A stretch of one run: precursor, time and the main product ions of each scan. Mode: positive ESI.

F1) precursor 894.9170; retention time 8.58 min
strong (>30%): 249.1233 277.1179 894.9202
medium (5-30%): 70.0644 390.2005 407.2279 501.2353 606.2701 680.2906 793.3722

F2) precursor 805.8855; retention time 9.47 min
strong (>30%): 86.0960 277.1180 390.2035 797.3741

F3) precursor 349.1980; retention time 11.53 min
strong (>30%): 349.1984
medium (5-30%): 91.0541 105.0694 119.0856 131.0862 159.1164 215.1799
weak (<5%): 173.1332

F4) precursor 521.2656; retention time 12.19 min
strong (>30%): 184.0730
medium (5-30%): 86.0956 104.1068 479.1859

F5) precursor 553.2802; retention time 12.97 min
strong (>30%): 380.3158 553.2794
medium (5-30%): 421.2391 465.2276
weak (<5%): 104.1068

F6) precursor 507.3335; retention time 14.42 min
strong (>30%): 104.1066 184.0733
medium (5-30%): 86.0961 124.9996

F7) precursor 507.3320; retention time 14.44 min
strong (>30%): 104.1065 184.0730
medium (5-30%): 86.0960 124.9995

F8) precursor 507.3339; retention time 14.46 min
strong (>30%): 104.1064 184.0728
medium (5-30%): 86.0959 124.9994

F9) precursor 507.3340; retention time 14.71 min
strong (>30%): 104.1064 184.0729
medium (5-30%): 86.0959 124.9991

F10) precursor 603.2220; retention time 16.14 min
strong (>30%): 603.2217
medium (5-30%): 498.2050 527.2077
weak (<5%): 482.2092

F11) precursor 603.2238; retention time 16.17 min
strong (>30%): 498.2057 603.2226
medium (5-30%): 527.2089
weak (<5%): 484.1894

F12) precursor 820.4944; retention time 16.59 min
strong (>30%): 184.0723 277.1787 820.4921
medium (5-30%): 111.0430 137.0587 231.1734 249.1842 341.3044 351.2158 617.4747 635.4855 802.4824
weak (<5%): 124.9983 203.1786

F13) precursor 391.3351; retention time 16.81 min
strong (>30%): 391.3351
medium (5-30%): 157.0999 195.1158 209.1319 223.1473 235.1476 250.1717 359.3416
weak (<5%): 83.0849 136.0986 181.1003

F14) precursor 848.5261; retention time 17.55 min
strong (>30%): 184.0724 305.2104 848.5255
medium (5-30%): 104.1060 137.0592 259.2052 277.2161 341.3041 425.3417 645.5078 663.5194 830.5156
weak (<5%): 111.0438 191.1064 231.2102

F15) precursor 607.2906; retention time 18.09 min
strong (>30%): 607.2895
medium (5-30%): 184.0727 461.2314 547.2693

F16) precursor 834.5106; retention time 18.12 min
strong (>30%): 184.0732 277.1799 834.5123
medium (5-30%): 137.0593 231.1741 249.1848 341.3050 617.4789 649.5050 802.4864
weak (<5%): 111.0439 203.1791 351.2163 364.2113

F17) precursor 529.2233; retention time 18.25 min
strong (>30%): 529.2221
medium (5-30%): 95.0847 389.2687 456.2312

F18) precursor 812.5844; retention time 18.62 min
strong (>30%): 184.0731
medium (5-30%): 104.1067 812.5878
weak (<5%): 196.0740

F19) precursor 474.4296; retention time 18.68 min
strong (>30%): 170.1901 474.4286
medium (5-30%): 188.2005
weak (<5%): 97.1008

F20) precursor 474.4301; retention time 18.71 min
strong (>30%): 170.1899 474.4290
medium (5-30%): 97.1004 188.2011
weak (<5%): 83.0851

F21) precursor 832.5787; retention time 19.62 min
strong (>30%): 184.0733 832.5762
medium (5-30%): 104.1070
weak (<5%): 132.1014

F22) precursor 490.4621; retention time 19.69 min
strong (>30%): 184.2057 490.4613
medium (5-30%): 202.2164
weak (<5%): 95.0847

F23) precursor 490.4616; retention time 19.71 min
strong (>30%): 184.2058 490.4596
medium (5-30%): 202.2157
weak (<5%): 95.0853

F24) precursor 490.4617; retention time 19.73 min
strong (>30%): 184.2060 490.4598
medium (5-30%): 202.2166 472.4504
weak (<5%): 95.0857

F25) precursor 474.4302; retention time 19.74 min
strong (>30%): 186.1853
medium (5-30%): 95.0861 168.1748 474.4297
weak (<5%): 81.0697

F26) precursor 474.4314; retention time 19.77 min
strong (>30%): 186.1851
medium (5-30%): 168.1747 474.4289
weak (<5%): 81.0697 95.0855

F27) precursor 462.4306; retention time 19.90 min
strong (>30%): 200.2007 462.4293
medium (5-30%): 81.0698 95.0851 182.1905

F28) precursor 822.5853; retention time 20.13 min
strong (>30%): 104.1067 132.1017 184.0730 822.5851
medium (5-30%): 820.5698

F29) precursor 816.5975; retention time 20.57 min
strong (>30%): 104.1067 132.1014 816.5931
medium (5-30%): 184.0733 814.5782

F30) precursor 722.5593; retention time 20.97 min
strong (>30%): 104.1068 722.5534
medium (5-30%): 132.1019 720.5746
weak (<5%): 85.0283

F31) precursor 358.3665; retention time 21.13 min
strong (>30%): 249.2322
medium (5-30%): 135.0916

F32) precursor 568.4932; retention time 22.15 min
strong (>30%): 137.0598 277.1801 519.4409
medium (5-30%): 231.1742
weak (<5%): 151.0748

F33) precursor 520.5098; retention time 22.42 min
strong (>30%): 264.2693
medium (5-30%): 137.0600 282.2801 520.5093
weak (<5%): 82.0654

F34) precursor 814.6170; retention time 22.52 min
strong (>30%): 814.6183
medium (5-30%): 104.1068 184.0733
weak (<5%): 132.1018

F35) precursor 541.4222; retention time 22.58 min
strong (>30%): 541.4210
medium (5-30%): 265.2719 521.5106
weak (<5%): 253.2715

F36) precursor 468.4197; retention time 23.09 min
strong (>30%): 468.4195
medium (5-30%): 83.0852 97.1010
weak (<5%): 147.1166

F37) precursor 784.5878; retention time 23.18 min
strong (>30%): 184.0731
medium (5-30%): 276.2686 766.5730 784.5817
weak (<5%): 86.0964

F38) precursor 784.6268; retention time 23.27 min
strong (>30%): 184.0731
medium (5-30%): 276.2684 604.5657 766.6160
weak (<5%): 86.0964

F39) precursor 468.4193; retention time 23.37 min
strong (>30%): 468.4192
medium (5-30%): 83.0851 97.1010
weak (<5%): 123.1163

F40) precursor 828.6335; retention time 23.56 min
strong (>30%): 104.1068 184.0731 828.6335
medium (5-30%): 132.1020
weak (<5%): 826.5971

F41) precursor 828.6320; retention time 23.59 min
strong (>30%): 104.1066 184.0729 828.6335
medium (5-30%): 132.1014
weak (<5%): 826.5934

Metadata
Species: Orbicella faveolata
Instrument: impact II
Preparation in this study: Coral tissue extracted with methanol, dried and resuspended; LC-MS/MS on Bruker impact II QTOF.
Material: coral tissue extract
Health: healthy (SCTLD absent)
Treatment: epoxy
Setting: ECA
Time: Fall
Dataset: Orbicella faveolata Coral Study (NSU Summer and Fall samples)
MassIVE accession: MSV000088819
